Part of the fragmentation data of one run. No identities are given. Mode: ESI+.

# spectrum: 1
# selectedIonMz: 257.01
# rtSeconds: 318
#Peak m/z	INTENSITY
242.244	19
238.910	98
238.158	66
225.089	9
220.975	16
215.930	67
212.253	11
210.929	100
186.917	14
124.073	20

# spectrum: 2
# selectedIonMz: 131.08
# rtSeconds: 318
#Peak m/z	INTENSITY
113.962	93
112.924	78
109.858	21
103.100	6
101.035	22
89.883	100
86.956	30
85.972	11
84.885	80
74.035	6

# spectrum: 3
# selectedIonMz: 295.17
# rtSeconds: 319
#Peak m/z	INTENSITY
277.068	100
253.994	11
225.189	5
217.047	6
182.031	38
86.082	16

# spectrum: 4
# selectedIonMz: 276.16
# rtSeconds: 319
#Peak m/z	INTENSITY
257.793	15
240.003	5
234.898	100
234.106	12
230.823	7

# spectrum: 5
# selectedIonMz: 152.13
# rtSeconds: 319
#Peak m/z	INTENSITY
135.026	100
133.981	50
130.925	12
125.118	14
124.116	13
111.969	17
111.022	45
107.962	28
96.042	11
88.961	9

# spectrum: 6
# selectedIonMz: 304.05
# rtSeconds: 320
#Peak m/z	INTENSITY
287.097	57
285.978	87
283.059	19
280.835	29
263.908	22
262.793	100
262.249	17
251.162	16
244.078	17
131.899	16

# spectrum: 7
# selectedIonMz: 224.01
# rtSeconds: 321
#Peak m/z	INTENSITY
207.049	18
205.091	22
194.018	10
182.921	66
179.962	6
177.975	100
177.064	41
164.971	55
159.194	7
121.094	5

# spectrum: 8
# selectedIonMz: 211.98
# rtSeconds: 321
#Peak m/z	INTENSITY
195.149	46
194.087	100
184.069	36
176.215	15
170.978	81
170.031	12
167.937	15
167.047	24
165.975	14
164.149	11

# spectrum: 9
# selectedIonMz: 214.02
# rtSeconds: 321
#Peak m/z	INTENSITY
197.140	39
196.177	42
195.118	54
187.017	16
172.858	56
170.916	10
167.846	16
158.004	100
140.965	15
87.962	22

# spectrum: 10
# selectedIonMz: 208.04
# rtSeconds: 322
#Peak m/z	INTENSITY
191.052	62
190.016	57
184.805	16
183.898	6
171.110	9
166.923	100
164.981	6
163.071	27
135.031	8
111.105	8

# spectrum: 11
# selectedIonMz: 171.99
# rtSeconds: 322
#Peak m/z	INTENSITY
154.992	15
153.989	10
145.005	5
144.132	5
130.110	4
125.852	65
115.965	9
90.027	16
88.915	100
71.921	17

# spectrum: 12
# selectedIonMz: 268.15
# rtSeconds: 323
#Peak m/z	INTENSITY
262.017	19
251.187	18
250.294	14
230.002	13
226.839	68
223.844	25
223.061	100
221.812	14
212.078	27
196.141	15

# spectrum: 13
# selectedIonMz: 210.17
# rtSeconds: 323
#Peak m/z	INTENSITY
194.138	31
193.163	53
192.195	9
183.190	14
175.204	7
173.907	11
168.905	100
165.062	58
164.111	8
151.051	9

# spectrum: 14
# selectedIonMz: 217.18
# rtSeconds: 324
#Peak m/z	INTENSITY
208.139	13
199.072	100
175.939	42
174.956	29
172.905	26
170.194	15
157.073	15
155.072	47
127.014	15
110.860	12

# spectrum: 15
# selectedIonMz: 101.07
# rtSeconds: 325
#Peak m/z	INTENSITY
83.918	6
82.916	100
73.974	17
73.025	10
59.916	95
58.917	37

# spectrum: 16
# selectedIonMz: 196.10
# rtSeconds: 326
#Peak m/z	INTENSITY
179.011	43
178.046	28
168.006	12
161.042	48
154.908	100
153.949	10
151.175	7
150.027	15
132.960	9
119.095	12

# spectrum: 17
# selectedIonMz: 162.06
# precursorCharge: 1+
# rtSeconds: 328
#Peak m/z	INTENSITY
144.072	6
137.872	11
119.913	100
118.964	34
115.995	5
71.960	5

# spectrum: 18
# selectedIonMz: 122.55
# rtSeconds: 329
#Peak m/z	INTENSITY
112.044	25
106.992	19
105.117	12
104.018	79
102.065	100
95.131	63
88.019	31
86.003	19
81.054	32
59.921	25

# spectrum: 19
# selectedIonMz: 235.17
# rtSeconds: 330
#Peak m/z	INTENSITY
217.999	6
216.886	22
211.932	11
206.964	13
193.885	57
192.945	26
189.059	9
179.037	100
153.044	5

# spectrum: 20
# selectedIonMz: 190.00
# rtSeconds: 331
#Peak m/z	INTENSITY
172.970	26
171.965	10
158.056	9
148.909	100
145.971	13
144.885	5

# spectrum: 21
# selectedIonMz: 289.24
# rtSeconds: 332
#Peak m/z	INTENSITY
273.893	21
270.973	54
247.944	100
243.824	10
243.054	53
205.167	15
200.857	22
194.946	15
156.901	9
145.111	41

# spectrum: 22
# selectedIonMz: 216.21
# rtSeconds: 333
#Peak m/z	INTENSITY
199.094	60
198.077	52
184.037	7
174.891	100
174.095	8
171.108	45
170.035	42
165.991	12
157.122	14
156.124	17

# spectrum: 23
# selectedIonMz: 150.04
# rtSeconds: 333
#Peak m/z	INTENSITY
132.932	34
131.875	100
123.123	7
121.937	5
88.056	10

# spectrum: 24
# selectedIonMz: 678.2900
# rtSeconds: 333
#Peak m/z	INTENSITY
660.340	22
531.151	14
529.231	5
478.955	5
444.071	100
426.178	81
327.150	5

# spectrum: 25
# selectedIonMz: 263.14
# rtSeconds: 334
#Peak m/z	INTENSITY
244.976	11
234.980	5
216.936	100
150.054	28
86.090	7

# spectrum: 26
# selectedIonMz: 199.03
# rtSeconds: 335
#Peak m/z	INTENSITY
181.032	39
157.888	72
121.054	59
114.004	39
106.983	57
96.950	86
94.940	50
92.927	42
82.940	100
80.913	42

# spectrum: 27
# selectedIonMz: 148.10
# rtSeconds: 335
#Peak m/z	INTENSITY
130.076	100
121.078	14
103.897	17
95.059	11
86.048	15
72.027	4

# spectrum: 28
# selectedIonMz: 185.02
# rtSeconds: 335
#Peak m/z	INTENSITY
168.164	13
166.981	53
156.876	7
149.070	9
143.891	100
140.833	34
124.993	8
110.993	7
101.986	7

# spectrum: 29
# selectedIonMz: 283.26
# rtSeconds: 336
#Peak m/z	INTENSITY
265.224	100
247.152	17
239.178	10
237.154	8
209.050	8
169.073	18
152.951	11
149.063	8
135.018	11
95.011	9

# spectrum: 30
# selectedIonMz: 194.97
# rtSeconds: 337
#Peak m/z	INTENSITY
177.039	20
176.106	8
165.971	8
153.848	100
151.100	5
137.937	7
135.990	6
135.010	29
133.072	9
88.964	7

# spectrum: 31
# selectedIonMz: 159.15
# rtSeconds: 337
#Peak m/z	INTENSITY
141.971	14
140.953	100
117.849	66
116.852	24
116.093	9
114.948	16
114.095	68
113.003	11
103.059	11
96.859	72

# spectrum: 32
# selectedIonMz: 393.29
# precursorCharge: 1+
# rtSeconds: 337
#Peak m/z	INTENSITY
375.029	38
365.219	14
358.275	21
352.205	14
281.075	11
244.258	12
168.156	14
151.100	41
150.007	100
149.046	60

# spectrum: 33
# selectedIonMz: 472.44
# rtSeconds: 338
#Peak m/z	INTENSITY
456.138	26
455.089	17
437.040	54
435.833	20
431.151	38
427.064	100
415.132	17
383.174	17
359.051	22
272.200	26

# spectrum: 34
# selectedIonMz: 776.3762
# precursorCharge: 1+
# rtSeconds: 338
#Peak m/z	INTENSITY
759.308	29
758.060	37
741.251	100
723.289	22
659.355	19
642.179	33
641.415	26
544.916	27
526.922	22
456.130	22

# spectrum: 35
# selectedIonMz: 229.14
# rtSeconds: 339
#Peak m/z	INTENSITY
211.072	100
193.035	11
187.921	16
186.979	5
183.047	5
146.916	38
128.909	22
110.896	5

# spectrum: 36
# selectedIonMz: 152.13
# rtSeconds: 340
#Peak m/z	INTENSITY
134.945	100
133.909	28
125.121	8
124.089	10
110.024	14
109.127	5
107.849	42
89.968	7

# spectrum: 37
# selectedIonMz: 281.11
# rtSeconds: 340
#Peak m/z	INTENSITY
263.014	100
246.079	13
244.995	19
239.899	4
235.111	23
221.104	6
166.016	10

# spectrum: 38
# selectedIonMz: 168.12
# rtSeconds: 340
#Peak m/z	INTENSITY
151.025	100
149.845	78
126.943	34
125.885	22
112.051	13
111.036	6

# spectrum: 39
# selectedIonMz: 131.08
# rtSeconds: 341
#Peak m/z	INTENSITY
119.016	5
113.929	100
112.930	68
109.971	7
101.066	15
89.924	98
86.944	32
85.929	12
84.927	81
73.934	5

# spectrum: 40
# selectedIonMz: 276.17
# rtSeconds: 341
#Peak m/z	INTENSITY
258.992	25
258.077	55
253.004	18
252.078	8
234.903	100
232.978	20
216.833	6
172.905	16
162.155	12
159.063	25

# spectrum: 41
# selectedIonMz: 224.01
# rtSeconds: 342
#Peak m/z	INTENSITY
207.050	33
206.084	27
205.153	18
197.143	15
183.002	100
178.023	71
176.920	60
164.993	67
163.036	17
121.045	11

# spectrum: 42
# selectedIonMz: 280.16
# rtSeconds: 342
#Peak m/z	INTENSITY
262.994	39
261.955	100
238.903	95
235.119	13
233.990	20
223.085	21
221.141	18
205.967	48
205.070	37
167.974	16

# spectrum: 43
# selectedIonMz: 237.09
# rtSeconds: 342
#Peak m/z	INTENSITY
219.071	100
195.852	68
194.991	11
191.006	28
181.100	12
180.232	10
179.016	7
166.028	8
159.169	7
154.094	7

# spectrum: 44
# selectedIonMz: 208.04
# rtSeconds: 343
#Peak m/z	INTENSITY
196.102	16
191.033	37
190.012	51
187.121	13
184.919	20
166.836	100
166.001	10
163.175	15
162.087	22
151.957	10

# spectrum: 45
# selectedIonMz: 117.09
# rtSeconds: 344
#Peak m/z	INTENSITY
99.872	100
98.908	85
96.002	37
86.932	13
85.984	5
76.038	36
71.933	47
70.891	7
59.970	8
58.959	16

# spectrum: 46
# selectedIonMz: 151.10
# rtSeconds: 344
#Peak m/z	INTENSITY
139.041	11
134.013	5
133.002	49
130.116	100
127.848	4
122.990	16
110.014	46
107.006	12
88.882	99

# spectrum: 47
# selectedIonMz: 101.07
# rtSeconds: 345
#Peak m/z	INTENSITY
83.994	10
82.912	100
73.892	16
72.994	17
71.934	4
57.910	7

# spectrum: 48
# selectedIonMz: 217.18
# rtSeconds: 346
#Peak m/z	INTENSITY
198.985	98
175.929	71
174.868	26
173.026	100
170.850	43
159.009	24
155.039	79
135.107	13
127.004	49
73.042	20

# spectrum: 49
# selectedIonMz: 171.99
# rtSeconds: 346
#Peak m/z	INTENSITY
155.026	10
154.082	8
143.995	6
130.153	5
125.911	49
115.961	7
89.880	11
88.976	100

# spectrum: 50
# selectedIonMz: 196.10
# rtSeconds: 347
#Peak m/z	INTENSITY
178.990	36
178.005	16
167.816	10
161.045	58
154.832	100
152.008	5
149.926	16
139.075	5
119.906	7
95.013	10

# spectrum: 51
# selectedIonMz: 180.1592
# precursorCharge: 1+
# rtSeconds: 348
#Peak m/z	INTENSITY
162.890	100
162.003	58
152.163	55
151.011	20
138.930	46
138.105	37
137.061	30
120.159	29
90.028	36
82.926	56

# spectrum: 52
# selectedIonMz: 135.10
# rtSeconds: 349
#Peak m/z	INTENSITY
116.986	63
88.881	100
72.913	48

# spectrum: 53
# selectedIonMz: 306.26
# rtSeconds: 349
#Peak m/z	INTENSITY
296.920	5
289.026	100
288.057	9
269.750	18
265.020	5
144.911	12

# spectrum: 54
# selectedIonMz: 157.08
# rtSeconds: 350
#Peak m/z	INTENSITY
140.054	21
138.916	93
135.976	8
115.879	100
114.051	12
112.974	27
111.031	9
96.986	54
94.959	8
57.911	13

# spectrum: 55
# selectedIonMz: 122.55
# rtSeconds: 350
#Peak m/z	INTENSITY
105.944	20
103.995	100
94.971	60
93.999	26
87.878	11
80.867	68
79.034	8
75.954	6
75.031	14
69.065	25

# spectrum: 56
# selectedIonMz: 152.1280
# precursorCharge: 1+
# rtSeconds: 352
#Peak m/z	INTENSITY
140.949	4
136.024	100
134.878	23
125.001	21
112.026	9

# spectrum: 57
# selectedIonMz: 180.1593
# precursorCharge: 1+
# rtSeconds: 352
#Peak m/z	INTENSITY
163.948	9
162.912	21
160.178	5
154.163	5
150.111	5
145.083	9
139.883	100
139.142	6
136.163	6
120.986	11

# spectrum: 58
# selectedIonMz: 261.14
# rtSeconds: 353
#Peak m/z	INTENSITY
244.149	33
243.017	9
219.070	52
198.054	5
131.999	100
129.989	4
85.981	31

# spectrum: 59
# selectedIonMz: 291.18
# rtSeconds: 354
#Peak m/z	INTENSITY
273.038	24
271.190	6
255.253	4
249.899	6
245.153	17
231.127	10
218.956	6
157.012	100

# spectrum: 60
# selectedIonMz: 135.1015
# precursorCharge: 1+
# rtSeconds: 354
#Peak m/z	INTENSITY
117.972	96
89.860	100
88.928	62
73.878	50
72.927	22

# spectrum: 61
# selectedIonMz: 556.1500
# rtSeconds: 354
#Peak m/z	INTENSITY
547.313	100
539.138	54
525.897	46
519.667	35
451.964	28
414.297	32
365.913	28
332.055	78
326.117	27
180.081	55

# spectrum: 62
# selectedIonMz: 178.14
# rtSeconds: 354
#Peak m/z	INTENSITY
169.165	25
161.039	10
159.941	16
157.888	22
149.928	25
149.069	7
137.104	16
132.005	23
116.061	58
87.897	100

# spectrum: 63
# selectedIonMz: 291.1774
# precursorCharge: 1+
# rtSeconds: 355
#Peak m/z	INTENSITY
286.160	56
274.048	100
253.811	22
250.880	58
249.894	33
249.176	33
247.819	37
246.001	35
204.074	24
158.102	53

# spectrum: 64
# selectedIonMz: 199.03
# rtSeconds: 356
#Peak m/z	INTENSITY
157.969	99
121.010	50
110.956	43
106.962	56
99.949	37
96.985	100
94.989	52
92.999	50
82.894	92
68.894	47

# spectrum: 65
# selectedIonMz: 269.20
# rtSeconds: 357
#Peak m/z	INTENSITY
251.096	75
233.057	20
227.817	9
227.154	9
215.103	7
209.235	5
155.134	17
135.107	100
117.038	5
89.027	4

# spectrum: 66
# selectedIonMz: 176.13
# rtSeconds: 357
#Peak m/z	INTENSITY
166.993	48
159.002	27
157.961	38
154.943	22
145.985	100
139.889	6
134.896	23
133.998	12
131.129	6
130.009	15

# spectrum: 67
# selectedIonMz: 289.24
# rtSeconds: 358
#Peak m/z	INTENSITY
279.983	33
271.100	43
260.998	12
247.840	28
243.067	100
202.040	8
199.013	8
195.163	12
144.985	8
143.155	8

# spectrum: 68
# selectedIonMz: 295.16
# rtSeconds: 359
#Peak m/z	INTENSITY
277.810	6
277.075	15
253.813	6
249.145	12
182.030	100
86.024	22

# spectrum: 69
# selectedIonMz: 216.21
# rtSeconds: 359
#Peak m/z	INTENSITY
206.895	17
204.781	16
199.060	53
198.051	30
184.090	17
174.863	100
173.958	16
171.009	34
170.015	13
160.024	16

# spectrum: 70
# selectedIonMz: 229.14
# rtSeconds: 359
#Peak m/z	INTENSITY
211.021	100
201.042	5
192.993	15
187.921	17
186.935	10
165.153	5
150.935	8
147.004	39
141.085	6
128.931	27

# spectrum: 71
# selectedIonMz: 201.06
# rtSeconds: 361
#Peak m/z	INTENSITY
182.896	100
159.895	67
159.160	15
156.135	14
155.016	23
151.037	12
128.884	21
113.920	26
99.056	9
95.026	16

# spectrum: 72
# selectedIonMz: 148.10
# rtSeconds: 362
#Peak m/z	INTENSITY
145.826	18
139.070	11
129.928	100
127.078	62
120.937	23
119.976	38
106.119	14
103.883	41
86.038	34
72.107	13

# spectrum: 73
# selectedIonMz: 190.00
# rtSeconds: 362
#Peak m/z	INTENSITY
181.048	13
177.851	15
172.979	94
172.194	31
148.822	100
147.852	22
145.002	22
143.953	11
129.066	13
95.080	14

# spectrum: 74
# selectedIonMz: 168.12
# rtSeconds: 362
#Peak m/z	INTENSITY
150.965	100
149.938	86
147.183	7
141.095	6
126.832	72
125.952	47
124.003	6
122.086	6
111.999	22
111.021	6

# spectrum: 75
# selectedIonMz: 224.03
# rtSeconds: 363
#Peak m/z	INTENSITY
207.023	37
206.060	39
201.078	10
182.952	100
179.027	11
177.932	73
177.013	56
164.922	67
120.970	13
90.001	10

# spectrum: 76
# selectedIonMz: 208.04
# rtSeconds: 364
#Peak m/z	INTENSITY
198.980	5
190.151	28
184.971	19
180.190	5
166.841	100
164.091	7
149.024	24
125.053	5

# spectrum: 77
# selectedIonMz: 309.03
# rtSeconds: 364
#Peak m/z	INTENSITY
293.156	27
291.306	31
290.780	66
290.265	19
272.977	30
270.725	13
268.020	75
263.113	100
231.148	28
219.061	21

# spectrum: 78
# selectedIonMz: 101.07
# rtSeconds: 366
#Peak m/z	INTENSITY
86.001	8
83.913	5
82.940	100
72.875	20
72.005	5
58.905	61
58.010	9
55.958	9

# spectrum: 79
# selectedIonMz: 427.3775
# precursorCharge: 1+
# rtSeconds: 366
#Peak m/z	INTENSITY
421.212	6
287.123	32
269.056	100
128.953	28

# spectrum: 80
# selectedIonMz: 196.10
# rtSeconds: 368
#Peak m/z	INTENSITY
178.998	40
178.133	31
175.012	6
167.974	8
160.938	35
154.848	100
153.891	12
149.935	13
136.977	7
135.971	10

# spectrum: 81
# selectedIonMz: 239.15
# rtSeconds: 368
#Peak m/z	INTENSITY
221.025	14
176.966	22
151.008	11
133.003	100
88.905	40

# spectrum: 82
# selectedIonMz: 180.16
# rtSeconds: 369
#Peak m/z	INTENSITY
165.057	13
163.042	30
162.071	100
151.985	50
138.996	41
138.091	15
135.124	31
119.943	15
110.075	12
83.034	17

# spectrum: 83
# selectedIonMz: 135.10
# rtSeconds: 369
#Peak m/z	INTENSITY
116.984	61
88.947	100
72.916	49

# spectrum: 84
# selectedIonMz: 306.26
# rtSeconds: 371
#Peak m/z	INTENSITY
288.960	100
288.225	9
252.821	5
216.937	13
145.008	9

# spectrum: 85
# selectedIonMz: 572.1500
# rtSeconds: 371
#Peak m/z	INTENSITY
535.820	11
527.762	15
482.117	19
441.691	100
426.315	44
425.150	32
405.033	16
346.294	22
305.025	21
232.046	74

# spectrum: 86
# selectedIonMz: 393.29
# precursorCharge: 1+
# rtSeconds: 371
#Peak m/z	INTENSITY
375.002	24
351.717	27
350.119	19
343.358	49
287.067	22
261.235	42
233.001	27
150.913	19
150.082	58
148.926	100

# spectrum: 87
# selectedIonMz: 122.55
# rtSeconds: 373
#Peak m/z	INTENSITY
112.927	38
105.964	14
104.073	100
102.005	47
93.917	9
89.055	10
87.939	40
83.026	15
81.917	17
78.947	30

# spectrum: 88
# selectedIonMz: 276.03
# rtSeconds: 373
#Peak m/z	INTENSITY
268.713	10
259.060	19
258.006	12
234.912	100
203.164	13
199.020	7
158.046	9
150.089	5
130.996	5
97.135	7

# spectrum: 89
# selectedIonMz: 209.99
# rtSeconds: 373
#Peak m/z	INTENSITY
194.104	18
193.031	33
192.214	16
191.026	5
178.187	6
173.944	12
168.859	100
165.104	9
150.120	9
126.912	8

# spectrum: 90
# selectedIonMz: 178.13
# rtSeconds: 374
#Peak m/z	INTENSITY
160.920	6
160.028	24
157.867	25
150.148	9
141.853	13
137.082	10
116.041	56
87.871	100

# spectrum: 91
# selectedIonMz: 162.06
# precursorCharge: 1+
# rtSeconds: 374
#Peak m/z	INTENSITY
137.900	6
119.862	100
118.890	37

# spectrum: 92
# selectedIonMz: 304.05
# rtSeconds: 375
#Peak m/z	INTENSITY
287.021	8
269.188	14
268.078	11
263.997	5
262.829	100
258.286	14
219.120	6
213.124	5
201.118	4

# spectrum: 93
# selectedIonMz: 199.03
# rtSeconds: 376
#Peak m/z	INTENSITY
157.954	97
121.007	51
110.987	39
107.022	57
96.994	98
94.960	48
93.005	45
82.945	100
80.936	42
68.927	47

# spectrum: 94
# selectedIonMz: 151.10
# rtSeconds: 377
#Peak m/z	INTENSITY
132.991	41
130.128	100
123.018	5
109.981	48
108.988	7
106.941	11
88.876	72

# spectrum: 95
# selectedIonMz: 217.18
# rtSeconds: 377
#Peak m/z	INTENSITY
199.988	16
199.025	100
181.144	15
176.053	25
174.899	49
172.979	63
170.995	23
154.901	29
126.997	65
72.891	24

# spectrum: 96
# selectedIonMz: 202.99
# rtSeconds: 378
#Peak m/z	INTENSITY
186.131	22
185.081	100
175.974	18
170.970	14
161.846	24
161.061	33
157.109	20
150.032	20
143.070	15
96.990	13

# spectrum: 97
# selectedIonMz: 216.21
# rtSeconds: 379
#Peak m/z	INTENSITY
199.097	25
197.983	28
185.159	5
180.043	12
174.819	100
173.891	21
171.005	37
169.989	5
160.038	10
152.973	42

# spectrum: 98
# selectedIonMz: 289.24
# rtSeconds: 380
#Peak m/z	INTENSITY
283.246	43
273.326	14
271.226	67
247.731	100
246.905	14
242.944	58
174.196	12
159.086	13
149.918	13
145.002	34

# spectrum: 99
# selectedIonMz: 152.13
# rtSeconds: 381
#Peak m/z	INTENSITY
134.977	100
133.900	16
125.129	8
110.988	13
107.844	11

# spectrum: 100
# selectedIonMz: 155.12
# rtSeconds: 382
#Peak m/z	INTENSITY
138.059	8
136.997	100
127.038	19
113.960	30
112.968	34
112.040	13
110.882	18
109.082	19
95.091	8
72.948	64

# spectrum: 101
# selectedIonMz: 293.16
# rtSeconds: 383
#Peak m/z	INTENSITY
276.209	100
274.984	26
257.160	6
252.015	13
237.127	10
234.133	27
233.064	98
181.164	4
158.093	9
115.048	20

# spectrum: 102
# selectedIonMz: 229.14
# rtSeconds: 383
#Peak m/z	INTENSITY
211.092	100
201.140	5
193.055	10
187.999	20
183.099	32
150.967	5
147.050	25
129.020	16
116.144	5
109.027	5

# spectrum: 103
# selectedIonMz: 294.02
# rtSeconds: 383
#Peak m/z	INTENSITY
277.202	17
276.171	100
275.124	39
252.738	40
235.242	10
234.087	50
233.089	71
175.131	14
116.014	9
115.141	14

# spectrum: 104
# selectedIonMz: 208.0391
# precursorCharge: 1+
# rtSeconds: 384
#Peak m/z	INTENSITY
191.080	28
190.125	51
184.995	25
166.951	100
166.013	15
151.172	12
149.916	8
149.105	52
135.980	8
134.012	10

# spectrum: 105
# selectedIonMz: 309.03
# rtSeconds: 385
#Peak m/z	INTENSITY
300.323	26
291.194	61
290.060	6
273.251	21
272.182	8
267.963	68
266.784	6
262.871	100
252.240	6
249.018	14

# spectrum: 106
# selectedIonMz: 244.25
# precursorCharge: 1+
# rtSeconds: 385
#Peak m/z	INTENSITY
235.753	11
228.015	9
227.140	26
226.027	56
213.982	13
204.254	9
203.099	75
199.089	100
198.081	23
139.978	12

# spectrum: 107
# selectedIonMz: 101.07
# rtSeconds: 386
#Peak m/z	INTENSITY
84.049	10
83.042	39
59.905	100

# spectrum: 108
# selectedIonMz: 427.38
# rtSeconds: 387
#Peak m/z	INTENSITY
410.298	5
409.101	8
381.031	5
313.147	4
286.979	26
269.713	5
268.877	100
140.977	6
128.932	31

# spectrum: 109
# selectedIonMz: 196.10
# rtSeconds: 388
#Peak m/z	INTENSITY
178.988	42
178.136	38
161.060	61
154.913	100
153.946	20
153.081	9
149.877	12
133.148	10
95.100	10
81.016	13

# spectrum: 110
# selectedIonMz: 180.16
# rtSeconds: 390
#Peak m/z	INTENSITY
165.031	18
163.187	27
161.988	100
150.976	22
141.893	21
139.039	52
137.064	16
134.044	23
124.085	22
89.939	48

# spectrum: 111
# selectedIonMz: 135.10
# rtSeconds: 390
#Peak m/z	INTENSITY
117.004	100
106.901	9
72.884	67

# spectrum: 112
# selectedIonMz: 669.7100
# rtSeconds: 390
#Peak m/z	INTENSITY
660.300	97
652.951	31
528.279	48
493.297	36
475.955	39
471.077	90
465.200	31
430.949	26
425.489	53
372.998	100

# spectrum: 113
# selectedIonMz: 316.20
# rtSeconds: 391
#Peak m/z	INTENSITY
307.202	6
298.287	30
297.782	9
281.034	8
275.086	17
263.015	100
227.096	9
199.105	45

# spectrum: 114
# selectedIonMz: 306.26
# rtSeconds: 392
#Peak m/z	INTENSITY
288.921	100
269.936	26
253.021	5
144.818	5

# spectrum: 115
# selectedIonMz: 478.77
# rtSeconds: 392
#Peak m/z	INTENSITY
469.756	53
460.984	23
443.169	19
434.377	100
425.911	75
425.110	93
422.923	18
397.816	18
331.232	14
227.025	53

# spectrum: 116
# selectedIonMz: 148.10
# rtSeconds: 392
#Peak m/z	INTENSITY
139.077	43
136.092	57
131.126	63
129.964	100
121.100	14
105.009	12
103.980	28
59.059	7

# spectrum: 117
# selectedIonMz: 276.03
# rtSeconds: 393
#Peak m/z	INTENSITY
259.029	33
258.213	44
257.237	10
247.083	5
241.255	18
235.028	100
217.068	8
194.187	7
185.007	10
142.154	9

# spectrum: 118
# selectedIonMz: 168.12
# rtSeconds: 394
#Peak m/z	INTENSITY
151.062	100
149.835	72
138.155	4
126.896	68
125.902	45
123.056	6
112.048	16
110.963	10
77.070	6

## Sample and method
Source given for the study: sea water
Instrument: TSQ Vantage (Thermo Scientific)
Method: reverse phase LC, TSQ Vantage SRM, ESI
Material: surface seawater
Setting: coastal bay, surface water
Data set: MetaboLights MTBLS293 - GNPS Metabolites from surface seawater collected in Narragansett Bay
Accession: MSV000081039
